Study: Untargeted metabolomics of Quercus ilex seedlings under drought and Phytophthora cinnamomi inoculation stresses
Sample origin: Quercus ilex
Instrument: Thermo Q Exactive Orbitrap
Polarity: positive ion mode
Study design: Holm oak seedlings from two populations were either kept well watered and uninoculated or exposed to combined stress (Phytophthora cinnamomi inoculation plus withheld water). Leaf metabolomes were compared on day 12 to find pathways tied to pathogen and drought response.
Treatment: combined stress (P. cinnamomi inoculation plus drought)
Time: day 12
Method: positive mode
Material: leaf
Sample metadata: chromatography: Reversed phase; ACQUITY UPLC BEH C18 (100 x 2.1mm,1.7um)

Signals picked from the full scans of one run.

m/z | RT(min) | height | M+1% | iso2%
116.981 | 10.55 | 9.4e5 | - | -
353.245 | 10.56 | 8.2e6 | 18 | -
439.356 | 10.56 | 5.6e6 | 35 | -
423.361 | 10.56 | 2.7e6 | - | -
615.422 | 10.56 | 1.6e6 | - | -
337.307 | 10.58 | 7.6e6 | - | -
541.334 | 10.58 | 6.6e6 | 34 | -
467.349 | 10.58 | 1.5e6 | - | -
515.318 | 10.59 | 3.3e6 | - | -
339.250 | 10.59 | 1.4e6 | - | -
441.282 | 10.59 | 1.3e6 | 26 | -
368.424 | 10.59 | 1.1e6 | - | -
317.178 | 10.60 | 7.0e6 | - | -
104.107 | 10.60 | 5.0e6 | - | -
522.355 | 10.60 | 2.3e6 | - | -
479.349 | 10.62 | 4.1e6 | 32 | -
544.337 | 10.62 | 1.6e6 | - | -
511.411 | 10.62 | 1.1e6 | - | -
497.359 | 10.63 | 2.4e6 | - | -
328.261 | 10.64 | 5.2e6 | - | -
322.271 | 10.64 | 1.8e6 | - | -
439.356 | 10.66 | 4.1e6 | 34 | -
191.179 | 10.66 | 1.3e6 | - | -
217.195 | 10.66 | 1.2e6 | - | -
340.215 | 10.67 | 5.5e6 | - | -
294.219 | 10.67 | 4.1e6 | 22 | -
207.174 | 10.67 | 3.6e6 | - | -
497.339 | 10.67 | 1.2e6 | 35 | -
441.372 | 10.68 | 4.9e6 | 34 | -
423.361 | 10.68 | 3.9e6 | 35 | -
543.335 | 10.68 | 3.2e6 | 32 | -
457.349 | 10.71 | 7.4e6 | 29 | -
325.271 | 10.71 | 4.6e6 | 18 | -
501.375 | 10.71 | 3.4e6 | 27 | -
545.401 | 10.71 | 2.0e6 | 32 | -
408.368 | 10.71 | 1.9e6 | - | -
452.394 | 10.71 | 1.5e6 | - | -
364.341 | 10.71 | 1.1e6 | - | -
589.427 | 10.71 | 9.3e5 | - | -
413.323 | 10.72 | 9.6e6 | 23 | -
290.245 | 10.72 | 3.4e6 | - | -
303.231 | 10.72 | 1.3e6 | - | -
496.420 | 10.72 | 1.0e6 | - | -
505.253 | 10.74 | 1.4e6 | - | -
265.252 | 10.75 | 7.4e6 | - | -
327.336 | 10.75 | 4.0e6 | - | -
313.321 | 10.75 | 4.0e6 | - | -
434.218 | 10.75 | 3.9e6 | - | -
350.253 | 10.75 | 3.7e6 | - | -
440.235 | 10.75 | 3.0e6 | - | -
341.352 | 10.75 | 3.0e6 | - | -
382.279 | 10.75 | 2.9e6 | - | -
79.075 | 10.75 | 2.5e6 | - | -
76.064 | 10.75 | 2.4e6 | - | -
582.412 | 10.75 | 2.2e6 | 37 | -
356.279 | 10.75 | 2.2e6 | - | -
361.234 | 10.75 | 2.1e6 | - | -
502.205 | 10.75 | 2.0e6 | - | -
70.569 | 10.75 | 1.7e6 | - | -
384.203 | 10.75 | 1.6e6 | - | -
418.202 | 10.75 | 1.5e6 | - | -
249.185 | 10.75 | 1.3e6 | - | -
485.359 | 10.76 | 1.9e6 | - | -
270.279 | 10.79 | 9.1e6 | - | -
466.534 | 10.79 | 1.7e6 | - | -
319.194 | 10.81 | 1.3e6 | - | -
325.211 | 10.81 | 1.1e6 | - | -
330.276 | 10.84 | 5.2e6 | 20 | -
325.271 | 10.84 | 2.8e6 | - | -
369.297 | 10.84 | 2.6e6 | - | -
308.294 | 10.84 | 1.5e6 | - | -
140.068 | 10.84 | 1.3e6 | - | -
483.381 | 10.87 | 1.6e6 | 32 | -
365.302 | 10.87 | 1.3e6 | - | -
318.276 | 10.91 | 3.5e6 | - | -
296.294 | 10.91 | 1.3e6 | - | -
505.253 | 10.91 | 1.2e6 | - | -
305.245 | 10.91 | 1.2e6 | - | -
495.380 | 10.92 | 2.8e6 | - | -
408.308 | 10.93 | 1.3e6 | - | -
367.281 | 10.94 | 1.0e6 | - | -
185.042 | 10.96 | 3.4e6 | - | -
508.581 | 10.96 | 1.4e6 | 42 | -
335.292 | 10.97 | 1.0e6 | - | -
327.220 | 10.98 | 3.1e6 | - | -
625.587 | 10.98 | 2.5e6 | - | -
350.302 | 10.98 | 2.4e6 | - | -
481.349 | 10.98 | 2.4e6 | - | -
525.375 | 10.98 | 1.6e6 | - | -
437.323 | 11.00 | 2.0e6 | - | -
306.276 | 11.01 | 5.1e6 | - | -
284.294 | 11.01 | 2.3e6 | - | -
353.236 | 11.04 | 2.1e6 | - | -
321.210 | 11.04 | 1.7e6 | - | -
367.215 | 11.04 | 1.7e6 | - | -
429.239 | 11.05 | 5.5e6 | - | -
332.292 | 11.05 | 3.3e6 | - | -
450.357 | 11.05 | 2.6e6 | - | -
310.310 | 11.05 | 1.3e6 | - | -
116.981 | 11.05 | 1.0e6 | - | -
371.315 | 11.08 | 2.2e6 | - | -
536.612 | 11.08 | 1.8e6 | - | -
381.297 | 11.10 | 5.3e6 | 23 | -
679.548 | 11.18 | 5.5e6 | 37 | -
116.990 | 11.27 | 9.5e5 | - | -
334.308 | 11.29 | 1.1e6 | - | -
355.252 | 11.30 | 1.8e6 | - | -
116.981 | 11.30 | 1.1e6 | - | -
419.315 | 11.31 | 3.8e6 | 26 | -
457.271 | 11.31 | 2.4e6 | 33 | -
478.388 | 11.31 | 1.1e6 | 35 | -
360.323 | 11.34 | 4.7e6 | - | -
149.006 | 11.35 | 1.3e6 | - | -
455.312 | 11.36 | 2.7e6 | 31 | -
116.990 | 11.38 | 1.1e6 | - | -
533.284 | 11.39 | 1.3e6 | - | -
188.061 | 11.43 | 1.2e6 | - | -
116.982 | 11.44 | 1.1e6 | - | -
116.982 | 11.52 | 1.3e6 | - | -
449.359 | 11.52 | 9.6e5 | - | -
603.542 | 11.55 | 1.6e6 | - | -
469.328 | 11.56 | 9.2e6 | 33 | -
447.345 | 11.56 | 1.6e6 | - | -
362.339 | 11.60 | 1.4e6 | - | -
441.333 | 11.63 | 3.6e6 | - | -
116.990 | 11.68 | 1.1e6 | - | -
116.982 | 11.73 | 1.3e6 | - | -
430.913 | 11.79 | 2.1e6 | - | -
631.574 | 11.81 | 7.9e6 | 45 | -
498.900 | 11.81 | 1.3e6 | - | -
217.068 | 11.94 | 1.4e6 | - | -
149.006 | 11.95 | 1.8e6 | - | -
560.871 | 11.95 | 1.2e6 | - | -
201.100 | 11.95 | 1.0e6 | - | -
116.990 | 11.98 | 1.1e6 | - | -
204.056 | 11.99 | 1.0e6 | - | -
961.803 | 12.04 | 5.4e6 | 57 | -
569.380 | 12.05 | 6.7e6 | 34 | -
685.435 | 12.08 | 7.5e6 | 48 | -
492.441 | 12.08 | 2.9e6 | - | -
722.526 | 12.08 | 2.1e6 | - | -
701.409 | 12.08 | 9.5e5 | - | -
929.824 | 12.12 | 3.1e6 | 67 | -
492.884 | 12.12 | 1.8e6 | - | -
225.109 | 12.16 | 9.7e5 | - | -
217.104 | 12.22 | 1.4e6 | - | -
116.990 | 12.22 | 1.2e6 | - | -
116.982 | 12.27 | 1.3e6 | - | -
236.071 | 12.29 | 2.1e6 | - | -
133.030 | 12.30 | 9.4e5 | - | -
116.982 | 12.31 | 1.6e6 | - | -
88.076 | 12.31 | 1.4e6 | - | -
130.159 | 12.34 | 1.8e6 | - | -
201.101 | 12.34 | 1.2e6 | - | -
281.048 | 12.35 | 2.2e6 | - | -
149.006 | 12.35 | 1.8e6 | - | -
239.161 | 12.35 | 9.7e5 | - | -
75.100 | 12.35 | 9.7e5 | - | -
203.113 | 12.38 | 1.4e6 | - | -
197.078 | 12.39 | 1.4e6 | - | -
255.156 | 12.42 | 1.0e6 | - | -
288.922 | 12.43 | 8.6e6 | - | -
424.896 | 12.44 | 3.0e6 | - | -
122.096 | 12.44 | 2.7e6 | - | -
158.154 | 12.44 | 2.0e6 | - | -
436.879 | 12.44 | 9.9e5 | - | -
193.055 | 12.44 | 9.8e5 | - | -
163.013 | 12.46 | 2.5e6 | - | -
116.982 | 12.46 | 1.4e6 | - | -
168.996 | 12.47 | 2.1e6 | - | -
116.981 | 12.47 | 1.5e6 | - | -
204.957 | 12.47 | 1.4e6 | - | -
201.100 | 12.47 | 1.2e6 | - | -
269.097 | 12.52 | 1.3e6 | - | -
133.040 | 12.56 | 1.1e6 | - | -
589.479 | 12.57 | 1.2e6 | - | -
173.078 | 12.61 | 5.9e6 | - | -
133.002 | 12.64 | 3.0e6 | - | -
430.862 | 12.64 | 1.3e6 | - | -
116.143 | 12.65 | 2.3e6 | - | -
300.904 | 12.65 | 1.9e6 | - | -
174.061 | 12.65 | 1.9e6 | - | -
362.875 | 12.65 | 1.6e6 | - | -
88.112 | 12.66 | 7.4e6 | 7 | -
272.944 | 12.66 | 1.0e6 | - | -
202.180 | 12.68 | 4.0e6 | 13 | -
102.128 | 12.69 | 9.7e6 | - | -
356.909 | 12.70 | 3.9e6 | - | -
548.503 | 12.71 | 8.8e6 | 43 | 8
294.888 | 12.71 | 2.0e6 | - | -
475.414 | 12.71 | 1.9e6 | - | -
560.503 | 12.71 | 1.5e6 | 38 | -
576.534 | 12.71 | 1.4e6 | 49 | -
107.049 | 12.71 | 1.3e6 | - | -
562.519 | 12.71 | 1.3e6 | - | -
615.429 | 12.71 | 1.1e6 | - | -
590.550 | 12.71 | 1.0e6 | - | -
362.926 | 12.73 | 2.7e6 | - | -
368.892 | 12.73 | 1.1e6 | - | -
129.030 | 12.77 | 2.0e6 | - | -
